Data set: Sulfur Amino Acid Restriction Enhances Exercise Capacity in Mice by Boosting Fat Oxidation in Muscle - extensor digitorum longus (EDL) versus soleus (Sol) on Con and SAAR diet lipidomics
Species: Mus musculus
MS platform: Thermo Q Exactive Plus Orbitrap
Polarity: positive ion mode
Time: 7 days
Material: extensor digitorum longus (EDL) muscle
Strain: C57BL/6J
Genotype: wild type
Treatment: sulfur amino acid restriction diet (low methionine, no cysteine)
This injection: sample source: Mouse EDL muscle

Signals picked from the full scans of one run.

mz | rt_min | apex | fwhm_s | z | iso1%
681.651 | 10.01 | 7.7e7 | 10 | 1 | 48
780.755 | 10.01 | 8.1e6 | 8 | 1 | 53
326.305 | 10.04 | 3.2e6 | 10 | 1 | 23
800.724 | 10.06 | 2.9e7 | 17 | 1 | 57
774.708 | 10.06 | 1.3e7 | 17 | - | -
818.734 | 10.06 | 4.7e6 | 15 | 1 | 60
701.619 | 10.08 | 2.1e8 | 13 | 1 | 49
723.600 | 10.08 | 3.3e7 | 13 | 1 | 46
683.609 | 10.08 | 2.7e6 | 13 | 1 | 40
665.597 | 10.10 | 2.6e6 | 13 | 1 | 49
746.677 | 10.13 | 1.1e7 | 17 | 1 | 52
788.724 | 10.13 | 1.1e7 | 17 | 1 | 50
775.711 | 10.13 | 6.8e6 | 17 | 1 | 26
265.252 | 10.13 | 4.9e6 | 14 | 1 | 19
802.733 | 10.13 | 3.8e6 | 17 | 1 | 52
759.672 | 10.13 | 3.7e6 | 18 | - | -
533.280 | 10.15 | 4.6e6 | 8 | 1 | 38
404.294 | 10.15 | 2.9e6 | 10 | 1 | 29
393.372 | 10.17 | 3.0e6 | 10 | 1 | 26
283.263 | 10.17 | 2.6e6 | 15 | 1 | 21
459.266 | 10.27 | 3.6e6 | 10 | 1 | 27
395.388 | 10.29 | 1.9e7 | 11 | 1 | 28
412.415 | 10.29 | 3.4e6 | 10 | 1 | 27
275.237 | 10.31 | 3.0e6 | 24 | - | -
365.222 | 10.34 | 9.0e6 | 10 | 1 | 24
465.430 | 10.36 | 2.7e6 | 14 | 1 | 31
485.432 | 10.55 | 2.9e6 | 8 | 1 | 27
284.295 | 10.57 | 3.7e6 | 11 | 1 | 21
425.290 | 10.57 | 2.7e6 | 10 | 1 | 21
774.516 | 10.62 | 4.0e6 | 10 | 1 | 45
729.651 | 10.67 | 4.7e6 | 13 | 1 | 48
341.305 | 10.81 | 2.7e6 | 11 | 1 | 22
359.315 | 10.81 | 2.6e6 | 10 | 1 | 20
790.560 | 10.83 | 6.2e6 | 18 | 1 | 49
310.310 | 10.83 | 5.5e6 | 11 | 1 | 21
381.297 | 10.83 | 4.7e6 | 10 | 1 | 21
474.314 | 10.85 | 9.0e6 | 10 | 1 | 30
332.292 | 10.85 | 5.1e6 | 8 | 1 | 23
573.418 | 10.85 | 2.6e6 | 10 | 1 | 39
812.542 | 10.85 | 2.4e6 | 11 | 1 | 47
723.601 | 10.87 | 2.3e7 | 11 | 1 | 48
496.295 | 10.87 | 3.0e6 | 8 | 1 | 27
401.341 | 10.87 | 3.0e6 | 10 | 1 | 26
366.098 | 10.90 | 7.1e6 | 8 | 1 | 18
271.242 | 10.90 | 3.2e6 | 10 | 1 | 21
344.116 | 10.92 | 1.7e7 | 8 | 1 | 19
860.542 | 10.92 | 2.4e6 | 10 | 1 | 49
838.560 | 10.94 | 8.5e6 | 17 | 1 | 57
529.345 | 11.13 | 5.0e6 | 8 | 1 | 36
354.336 | 11.15 | 7.2e6 | 10 | 1 | 24
338.342 | 11.25 | 8.6e6 | 11 | 1 | 24
435.420 | 11.27 | 2.6e6 | 11 | 1 | 29
360.326 | 11.34 | 2.5e7 | 10 | 1 | 25
433.415 | 11.34 | 3.5e6 | 10 | 1 | 28
447.431 | 11.34 | 3.2e6 | 10 | 1 | 27
437.435 | 11.37 | 1.1e7 | 11 | 1 | 31
454.462 | 11.37 | 5.1e6 | 11 | 1 | 32
459.431 | 11.37 | 2.4e6 | 10 | 1 | 31
490.389 | 11.46 | 1.6e7 | 11 | 1 | 32
436.342 | 11.46 | 5.7e6 | 11 | 1 | 24
803.543 | 11.46 | 4.3e6 | 8 | 1 | 55
391.284 | 11.48 | 7.5e7 | 10 | 1 | 26
464.374 | 11.48 | 1.0e7 | 13 | 1 | 31
413.266 | 11.48 | 9.3e6 | 11 | 1 | 25
478.389 | 11.48 | 7.8e6 | 11 | 1 | 32
279.159 | 11.48 | 4.5e6 | 10 | 1 | 19
371.315 | 11.55 | 6.0e6 | 10 | 1 | 22
379.238 | 11.60 | 6.1e6 | 10 | 1 | 26
338.186 | 11.65 | 6.6e6 | 9 | 1 | 20
439.251 | 11.86 | 5.2e6 | 13 | 1 | 18
390.279 | 11.86 | 3.0e6 | 11 | - | -
338.341 | 11.88 | 1.2e8 | 13 | 1 | 25
675.677 | 11.88 | 1.5e7 | 10 | 1 | 48
321.315 | 11.88 | 3.3e6 | 13 | 1 | 25
697.659 | 11.98 | 5.5e6 | 7 | 1 | 45
642.630 | 11.98 | 3.1e6 | 11 | 1 | 43
360.323 | 12.00 | 9.2e7 | 8 | 1 | 24
331.158 | 12.00 | 3.9e6 | 10 | 1 | 11
964.616 | 12.02 | 4.9e6 | 10 | 1 | 62
969.571 | 12.02 | 3.4e6 | 8 | 1 | 62
702.508 | 12.02 | 2.8e6 | 10 | 1 | 44
553.263 | 12.02 | 2.7e6 | 8 | 1 | 30
723.601 | 12.05 | 4.0e7 | 10 | 1 | 48
703.628 | 12.05 | 9.6e6 | 18 | 1 | 29
413.266 | 12.05 | 8.0e6 | 10 | 1 | 25
724.489 | 12.05 | 2.4e6 | 8 | 1 | 44
358.201 | 12.07 | 2.3e6 | 35 | 1 | 22
637.625 | 12.21 | 3.5e6 | 13 | 1 | 47
678.507 | 12.25 | 7.1e6 | 11 | 1 | 40
756.698 | 12.30 | 3.1e6 | 14 | 1 | 52
657.593 | 12.32 | 2.2e7 | 10 | 1 | 48
366.373 | 12.32 | 1.1e7 | 8 | 1 | 25
728.523 | 12.32 | 5.6e6 | 15 | 1 | 48
679.575 | 12.32 | 5.1e6 | 8 | 1 | 46
487.462 | 12.42 | 4.9e6 | 10 | 1 | 35
388.357 | 12.44 | 4.0e7 | 10 | 1 | 28
475.462 | 12.44 | 8.0e6 | 10 | 1 | 35
461.447 | 12.44 | 7.0e6 | 10 | 1 | 33
479.482 | 12.44 | 6.4e6 | 11 | 1 | 33
496.509 | 12.44 | 5.8e6 | 10 | 1 | 32
775.712 | 12.44 | 2.5e6 | 49 | 1 | 47
704.523 | 12.56 | 2.4e7 | 13 | 1 | 43
802.538 | 12.58 | 5.1e6 | 13 | 1 | 49
934.641 | 12.65 | 6.1e6 | 10 | 1 | 62
719.570 | 12.68 | 2.8e6 | 13 | 1 | 41
683.609 | 12.70 | 4.6e6 | 18 | 1 | 51
766.559 | 12.72 | 3.2e6 | 10 | 1 | 46
577.519 | 12.72 | 2.3e6 | 10 | 1 | 40
728.523 | 12.77 | 4.6e6 | 11 | 1 | 46
698.455 | 12.77 | 2.7e6 | 8 | 1 | 46
692.523 | 12.77 | 2.3e6 | 11 | 1 | 39
340.357 | 12.82 | 3.2e6 | 10 | 1 | 22
928.591 | 12.82 | 2.9e6 | 13 | 1 | 51
800.519 | 12.86 | 7.3e6 | 11 | 1 | 48
904.591 | 12.86 | 4.7e6 | 14 | 1 | 50
778.538 | 12.89 | 1.5e8 | 11 | 1 | 49
730.538 | 12.89 | 5.5e7 | 18 | 1 | 46
752.520 | 12.89 | 2.9e6 | 17 | 1 | 43
754.538 | 12.91 | 3.0e7 | 11 | 1 | 47
828.553 | 12.91 | 1.9e7 | 14 | 1 | 53
712.470 | 12.98 | 1.0e7 | 8 | 1 | 47
419.315 | 12.98 | 2.3e6 | 24 | 1 | 29
836.543 | 13.00 | 1.5e7 | 13 | 1 | 53
429.372 | 13.00 | 2.3e6 | 10 | 1 | 28
718.538 | 13.02 | 5.9e6 | 12 | 1 | 43
703.575 | 13.07 | 6.4e7 | 12 | 1 | 43
665.655 | 13.09 | 2.2e7 | 12 | 1 | 46
804.554 | 13.12 | 2.2e8 | 12 | 1 | 51
736.491 | 13.12 | 4.3e6 | 11 | 1 | 44
780.553 | 13.14 | 5.0e7 | 24 | 1 | 49
826.535 | 13.14 | 1.0e7 | 12 | 1 | 51
786.506 | 13.14 | 6.0e6 | 12 | 1 | 47
695.444 | 13.14 | 5.9e6 | 10 | 1 | 48
802.536 | 13.16 | 2.8e6 | 19 | - | -
685.624 | 13.21 | 1.0e8 | 11 | 1 | 48
707.604 | 13.21 | 8.2e6 | 11 | 1 | 50
784.729 | 13.21 | 7.7e6 | 12 | 1 | 53
772.729 | 13.21 | 5.7e6 | 11 | 1 | 55
758.713 | 13.21 | 5.4e6 | 12 | 1 | 59
667.613 | 13.21 | 5.0e6 | 11 | 1 | 45
702.650 | 13.21 | 4.7e6 | 11 | 1 | 47
730.681 | 13.21 | 3.5e6 | 12 | 1 | 52
728.520 | 13.23 | 7.8e6 | 10 | 1 | 41
706.538 | 13.26 | 1.6e8 | 11 | 1 | 42
531.408 | 13.26 | 1.2e7 | 10 | 1 | 32
756.554 | 13.28 | 9.1e7 | 18 | 1 | 47
421.284 | 13.30 | 6.8e6 | 8 | 1 | 31
878.569 | 13.33 | 7.1e6 | 10 | 1 | 54
792.553 | 13.35 | 2.8e7 | 11 | 1 | 50
762.506 | 13.35 | 2.1e7 | 10 | 1 | 50
854.569 | 13.37 | 9.7e6 | 10 | 1 | 58
744.553 | 13.37 | 9.0e6 | 11 | 1 | 46
729.591 | 13.37 | 5.1e6 | 11 | 1 | 43
768.553 | 13.39 | 6.8e6 | 10 | 1 | 44
830.569 | 13.42 | 1.9e8 | 11 | 1 | 53
852.550 | 13.42 | 6.6e6 | 13 | 1 | 57
705.590 | 13.44 | 3.3e6 | 13 | 1 | 43
782.568 | 13.46 | 5.2e7 | 13 | 1 | 48
390.336 | 13.51 | 2.1e7 | 11 | 1 | 26
538.556 | 13.51 | 2.7e6 | 11 | 1 | 38
732.555 | 13.53 | 3.5e8 | 14 | 1 | 45
754.535 | 13.56 | 1.2e7 | 14 | 1 | 44
550.628 | 13.56 | 3.9e6 | 11 | 1 | 43
818.569 | 13.58 | 1.5e7 | 11 | 1 | 51
836.521 | 13.58 | 4.8e6 | 10 | 1 | 54
880.585 | 13.60 | 7.3e6 | 11 | 1 | 59
717.591 | 13.60 | 4.3e6 | 11 | 1 | 40
794.569 | 13.63 | 8.3e6 | 10 | 1 | 49
770.569 | 13.63 | 5.2e6 | 10 | 1 | 44
812.522 | 13.63 | 3.3e6 | 8 | 1 | 49
788.523 | 13.65 | 7.4e7 | 8 | 1 | 48
833.588 | 13.65 | 1.1e7 | 8 | 1 | 31
632.277 | 13.65 | 4.3e6 | 8 | 1 | 28
810.503 | 13.65 | 2.6e6 | 8 | 1 | 51
720.554 | 13.67 | 1.2e7 | 10 | 1 | 44
740.522 | 13.70 | 2.3e6 | 8 | 1 | 43
856.585 | 13.70 | 2.3e6 | 10 | 1 | 56
828.550 | 13.72 | 1.1e7 | 18 | 1 | 49
806.570 | 13.77 | 1.1e9 | 14 | 1 | 50
810.578 | 13.79 | 3.9e6 | 12 | 1 | 16
758.569 | 13.83 | 3.0e8 | 15 | 1 | 47
838.537 | 13.86 | 5.7e6 | 12 | 1 | 55
782.570 | 13.88 | 3.1e8 | 12 | 1 | 50
785.578 | 13.88 | 7.7e6 | 8 | 1 | 12
983.875 | 13.95 | 1.5e7 | 12 | 1 | 65
804.553 | 13.95 | 2.7e6 | 10 | 1 | 51
832.584 | 13.97 | 1.3e8 | 11 | 1 | 54
746.570 | 13.97 | 1.3e7 | 12 | 1 | 49
808.584 | 14.04 | 3.2e8 | 12 | 1 | 49
764.523 | 14.06 | 1.7e8 | 11 | 1 | 48
731.607 | 14.06 | 8.9e7 | 12 | 1 | 46
716.523 | 14.09 | 6.0e6 | 11 | 1 | 43
830.567 | 14.09 | 4.0e6 | 14 | 1 | 45
786.504 | 14.09 | 2.4e6 | 12 | 1 | 50
713.656 | 14.09 | 2.3e6 | 11 | 1 | 51
740.522 | 14.11 | 9.8e6 | 10 | 1 | 41
454.108 | 14.13 | 5.5e6 | 10 | 1 | 25
641.303 | 14.13 | 3.7e6 | 11 | 1 | 21
784.584 | 14.16 | 1.1e8 | 19 | 1 | 50
772.527 | 14.16 | 5.0e6 | 10 | 1 | 53
734.570 | 14.18 | 2.7e8 | 10 | 1 | 45
756.551 | 14.18 | 4.6e6 | 11 | 1 | 40
790.540 | 14.25 | 1.1e8 | 11 | 1 | 51
790.570 | 14.25 | 6.6e7 | 10 | 1 | 52
820.584 | 14.25 | 3.2e7 | 11 | 1 | 55
535.436 | 14.25 | 1.3e7 | 8 | 1 | 34
766.537 | 14.27 | 2.2e7 | 10 | 1 | 45
772.584 | 14.27 | 1.1e7 | 15 | 1 | 45
742.539 | 14.27 | 5.8e6 | 11 | 1 | 43
796.584 | 14.30 | 9.0e6 | 10 | 1 | 46
766.572 | 14.30 | 6.4e6 | 11 | 1 | 51
742.575 | 14.30 | 4.7e6 | 11 | 1 | 49
840.553 | 14.32 | 1.2e7 | 11 | 1 | 56
760.586 | 14.39 | 6.1e8 | 14 | 1 | 46
782.566 | 14.41 | 1.4e7 | 17 | 1 | 47
816.589 | 14.46 | 3.5e6 | 11 | 1 | 48
792.587 | 14.48 | 1.5e7 | 24 | 1 | 49
778.537 | 14.48 | 9.4e6 | 11 | 1 | 48
822.600 | 14.48 | 4.7e6 | 11 | 1 | 51
519.441 | 14.50 | 8.0e6 | 10 | 1 | 39
745.623 | 14.50 | 5.8e6 | 11 | 1 | 42
770.508 | 14.50 | 3.9e6 | 10 | 1 | 46
536.467 | 14.50 | 2.9e6 | 11 | 1 | 35
818.606 | 14.50 | 2.7e6 | 10 | 1 | 52
748.528 | 14.53 | 1.7e8 | 11 | 1 | 48
580.603 | 14.53 | 3.7e6 | 8 | 1 | 35
418.368 | 14.55 | 7.7e7 | 8 | 1 | 30
685.624 | 14.55 | 1.6e7 | 14 | 1 | 47
391.284 | 14.55 | 7.5e6 | 11 | 1 | 24
440.350 | 14.55 | 3.4e6 | 7 | 1 | 23
531.408 | 14.55 | 2.7e6 | 11 | 1 | 31
517.473 | 14.55 | 2.4e6 | 8 | 1 | 35
660.308 | 14.57 | 1.4e8 | 7 | 1 | 29
677.335 | 14.57 | 4.7e7 | 7 | 1 | 29
682.290 | 14.57 | 2.5e7 | 7 | 1 | 30
724.528 | 14.57 | 1.3e7 | 10 | 1 | 46
720.366 | 14.57 | 5.7e6 | 7 | 1 | 30
338.341 | 14.57 | 5.4e6 | 10 | 1 | 23
794.605 | 14.57 | 4.3e6 | 8 | 1 | 47
700.528 | 14.57 | 3.8e6 | 10 | 1 | 49
748.584 | 14.60 | 4.5e6 | 18 | 1 | 53
718.538 | 14.62 | 7.7e6 | 10 | 1 | 41
856.581 | 14.64 | 1.5e7 | 12 | 1 | 52
718.574 | 14.64 | 6.0e6 | 12 | 1 | 43
834.602 | 14.67 | 5.5e8 | 11 | 1 | 53
838.610 | 14.67 | 2.5e6 | 11 | 1 | 16
774.544 | 14.69 | 2.9e7 | 12 | 1 | 49
786.601 | 14.71 | 1.8e8 | 17 | 1 | 51
810.601 | 14.76 | 1.6e8 | 11 | 1 | 51
750.543 | 14.76 | 2.1e7 | 11 | 1 | 46
720.591 | 14.76 | 2.4e6 | 12 | 1 | 45
726.543 | 14.78 | 3.0e6 | 10 | 1 | 43
774.601 | 14.80 | 1.3e7 | 11 | 1 | 48
860.616 | 14.83 | 3.6e6 | 11 | 1 | 57
744.590 | 14.87 | 4.8e6 | 12 | 1 | 45
837.618 | 14.90 | 4.1e7 | 12 | 1 | 28
651.535 | 14.90 | 2.8e6 | 12 | 1 | 50
792.555 | 14.92 | 3.6e8 | 12 | 1 | 50
746.606 | 14.92 | 1.2e7 | 12 | 1 | 46
610.184 | 14.92 | 2.5e6 | 10 | 1 | 47
463.332 | 14.94 | 2.0e7 | 10 | 1 | 31
759.638 | 14.94 | 1.9e7 | 11 | 1 | 47
607.391 | 14.94 | 6.5e6 | 10 | 1 | 39
762.544 | 14.94 | 3.3e6 | 19 | 1 | 49
744.554 | 14.97 | 1.7e7 | 12 | 1 | 45
814.535 | 14.97 | 4.0e6 | 19 | 1 | 45
768.554 | 14.99 | 4.3e7 | 11 | 1 | 48
669.335 | 15.01 | 1.7e7 | 12 | 1 | 29
812.616 | 15.03 | 4.7e7 | 10 | 1 | 52
818.570 | 15.03 | 5.6e6 | 11 | 1 | 50
762.601 | 15.06 | 4.0e7 | 11 | 1 | 46
848.616 | 15.08 | 1.3e7 | 10 | 1 | 57
537.536 | 15.08 | 9.8e6 | 10 | 1 | 42
795.572 | 15.10 | 1.2e7 | 8 | 1 | 25
818.605 | 15.10 | 9.7e6 | 11 | 1 | 54
774.318 | 15.10 | 4.2e6 | 11 | 1 | 32
702.544 | 15.13 | 1.6e7 | 11 | 1 | 44
800.616 | 15.13 | 4.5e6 | 14 | 1 | 49
681.651 | 15.15 | 7.7e6 | 51 | - | -
785.655 | 15.15 | 3.5e6 | 19 | 1 | 51
824.616 | 15.15 | 3.3e6 | 11 | 1 | 51
563.467 | 15.17 | 2.4e7 | 8 | 1 | 38
820.621 | 15.17 | 4.0e6 | 14 | 1 | 53
547.346 | 15.17 | 3.9e6 | 10 | 1 | 33
650.572 | 15.17 | 2.3e6 | 10 | 1 | 48
788.617 | 15.22 | 1.5e8 | 13 | 1 | 48
770.571 | 15.22 | 4.6e6 | 10 | 1 | 45
862.632 | 15.22 | 3.5e6 | 28 | 1 | 57
728.559 | 15.27 | 1.5e7 | 13 | 1 | 46
811.668 | 15.29 | 2.2e7 | 11 | 1 | 52
806.569 | 15.29 | 1.4e7 | 14 | 1 | 51
776.560 | 15.34 | 9.8e7 | 11 | 1 | 50
838.632 | 15.34 | 1.2e7 | 10 | 1 | 53
773.655 | 15.36 | 5.0e6 | 10 | 1 | 44
608.525 | 15.36 | 4.4e6 | 14 | 1 | 39
798.541 | 15.36 | 4.1e6 | 14 | 1 | 51
701.619 | 15.38 | 4.3e7 | 51 | 1 | 49
547.473 | 15.38 | 1.3e7 | 8 | 1 | 38
686.628 | 15.38 | 7.2e6 | 50 | 1 | 24
564.499 | 15.38 | 6.3e6 | 8 | 1 | 37
338.342 | 15.38 | 5.0e6 | 40 | 1 | 23
682.654 | 15.38 | 3.6e6 | 43 | 1 | 24
531.408 | 15.38 | 2.5e6 | 40 | 1 | 32
752.560 | 15.41 | 1.2e7 | 10 | 1 | 47
788.723 | 15.41 | 5.2e6 | 21 | 1 | 54
799.669 | 15.41 | 3.5e6 | 17 | 1 | 48
772.730 | 15.41 | 2.9e6 | 24 | - | -
814.632 | 15.43 | 1.5e7 | 13 | 1 | 52
746.570 | 15.43 | 7.8e6 | 11 | 1 | 44
684.204 | 15.47 | 3.1e6 | 10 | 1 | 60
566.551 | 15.50 | 7.2e7 | 10 | 1 | 40
548.541 | 15.50 | 3.9e7 | 10 | 1 | 39
558.510 | 15.50 | 6.2e6 | 10 | 1 | 35
665.656 | 15.50 | 5.7e6 | 14 | 1 | 52
588.533 | 15.50 | 5.5e6 | 11 | 1 | 39
627.452 | 15.50 | 3.4e6 | 8 | 1 | 47
653.656 | 15.50 | 3.1e6 | 10 | 1 | 48
962.766 | 15.50 | 2.3e6 | 15 | 1 | 56
639.640 | 15.52 | 2.6e6 | 10 | 1 | 44
682.541 | 15.52 | 2.4e6 | 10 | 1 | 49
778.574 | 15.54 | 2.0e7 | 11 | 1 | 48
800.724 | 15.54 | 4.9e6 | 31 | 1 | 58
796.585 | 15.54 | 4.5e6 | 10 | 1 | 49
774.709 | 15.54 | 4.0e6 | 32 | 1 | 56
758.714 | 15.54 | 2.3e6 | 29 | 1 | 52
634.541 | 15.59 | 4.0e6 | 7 | 1 | 51
802.632 | 15.59 | 2.8e6 | 10 | 1 | 51
584.525 | 15.64 | 4.3e6 | 15 | 1 | 34
685.435 | 15.66 | 9.5e6 | 18 | 1 | 53
773.538 | 15.66 | 5.8e6 | 22 | - | -
820.585 | 15.66 | 3.2e6 | 10 | 1 | 57
808.564 | 15.66 | 2.4e6 | 18 | 1 | 65
663.455 | 15.68 | 1.6e9 | 14 | 1 | 46
750.559 | 15.68 | 3.7e8 | 19 | 1 | 53
680.479 | 15.68 | 2.9e8 | 14 | 1 | 46
764.573 | 15.68 | 2.6e8 | 18 | 1 | 52
708.511 | 15.68 | 2.4e7 | 18 | 1 | 50
723.512 | 15.68 | 2.2e7 | 15 | 1 | 46
752.539 | 15.68 | 1.5e7 | 17 | 1 | 51
848.668 | 15.68 | 4.2e6 | 18 | 1 | 74
792.605 | 15.68 | 2.6e6 | 21 | 1 | 54
736.543 | 15.71 | 1.7e8 | 18 | 1 | 50
780.569 | 15.71 | 1.4e8 | 18 | 1 | 53
327.078 | 15.71 | 1.1e8 | 13 | 1 | 19
439.203 | 15.71 | 8.3e7 | 11 | 1 | 30
383.140 | 15.71 | 7.8e7 | 13 | 1 | 24
607.391 | 15.71 | 2.5e7 | 13 | 1 | 42
759.522 | 15.71 | 1.6e7 | 22 | 1 | 51
745.507 | 15.71 | 1.3e7 | 17 | 1 | 44
251.047 | 15.71 | 1.1e7 | 11 | 1 | 17
778.589 | 15.71 | 9.6e6 | 14 | 1 | 52
722.527 | 15.71 | 8.4e6 | 18 | - | -
664.007 | 15.71 | 2.9e6 | 13 | 1 | 52
307.109 | 15.71 | 2.4e6 | 13 | 1 | 18
495.266 | 15.73 | 8.3e7 | 11 | 1 | 33
787.668 | 15.73 | 3.6e7 | 11 | 1 | 56
551.329 | 15.73 | 3.0e7 | 11 | 1 | 35
721.507 | 15.73 | 1.2e7 | 18 | 1 | 43
723.601 | 15.73 | 7.8e6 | 13 | 1 | 52
662.913 | 15.73 | 3.0e6 | 10 | 1 | 32
663.998 | 15.75 | 3.3e6 | 14 | 1 | 45
662.904 | 15.75 | 2.4e6 | 19 | 1 | 41
710.518 | 15.78 | 3.2e6 | 18 | 1 | 21
762.558 | 15.80 | 5.6e7 | 18 | 1 | 53
723.530 | 15.80 | 4.3e6 | 18 | - | -
739.553 | 15.80 | 4.0e6 | 18 | - | -
813.684 | 15.82 | 9.7e7 | 10 | 1 | 53
800.661 | 15.82 | 7.6e6 | 10 | 1 | 55
835.666 | 15.82 | 3.9e6 | 13 | 1 | 47
774.541 | 15.82 | 3.4e6 | 22 | - | -
730.575 | 15.87 | 1.9e7 | 11 | 1 | 46
697.366 | 15.87 | 1.9e7 | 14 | 1 | 31
658.542 | 15.89 | 3.4e7 | 10 | 1 | 46
580.567 | 15.89 | 2.4e6 | 10 | 1 | 40
565.567 | 15.92 | 6.4e6 | 13 | 1 | 39
844.645 | 15.92 | 2.9e6 | 10 | 1 | 62
610.541 | 15.94 | 2.1e7 | 10 | 1 | 42
634.541 | 15.94 | 3.2e6 | 10 | 1 | 42
816.648 | 15.96 | 6.7e6 | 11 | 1 | 46
780.589 | 15.96 | 3.3e6 | 8 | 1 | 47
684.557 | 16.01 | 9.8e6 | 10 | 1 | 47
784.666 | 16.03 | 2.9e6 | 10 | 1 | 54
660.557 | 16.06 | 1.0e7 | 8 | 1 | 47
804.590 | 16.06 | 8.6e6 | 11 | 1 | 51
810.682 | 16.08 | 6.7e6 | 11 | 1 | 54
832.664 | 16.08 | 2.3e6 | 11 | 1 | 50
801.685 | 16.10 | 1.9e7 | 11 | 1 | 49
636.557 | 16.10 | 1.3e7 | 13 | 1 | 42
814.676 | 16.17 | 3.8e6 | 10 | 1 | 48
586.541 | 16.24 | 7.3e7 | 8 | 1 | 39
313.274 | 16.24 | 1.7e7 | 11 | 1 | 21
591.496 | 16.24 | 7.3e6 | 11 | 1 | 39
686.656 | 16.24 | 6.7e6 | 13 | 1 | 49
756.734 | 16.24 | 5.4e6 | 14 | 1 | 57
569.515 | 16.24 | 3.5e6 | 8 | 1 | 40
594.582 | 16.24 | 3.1e6 | 10 | 1 | 40
770.750 | 16.24 | 2.4e6 | 14 | 1 | 53
551.504 | 16.27 | 1.3e7 | 10 | 1 | 39
669.629 | 16.27 | 5.8e6 | 11 | 1 | 52
668.619 | 16.27 | 5.1e6 | 10 | - | -
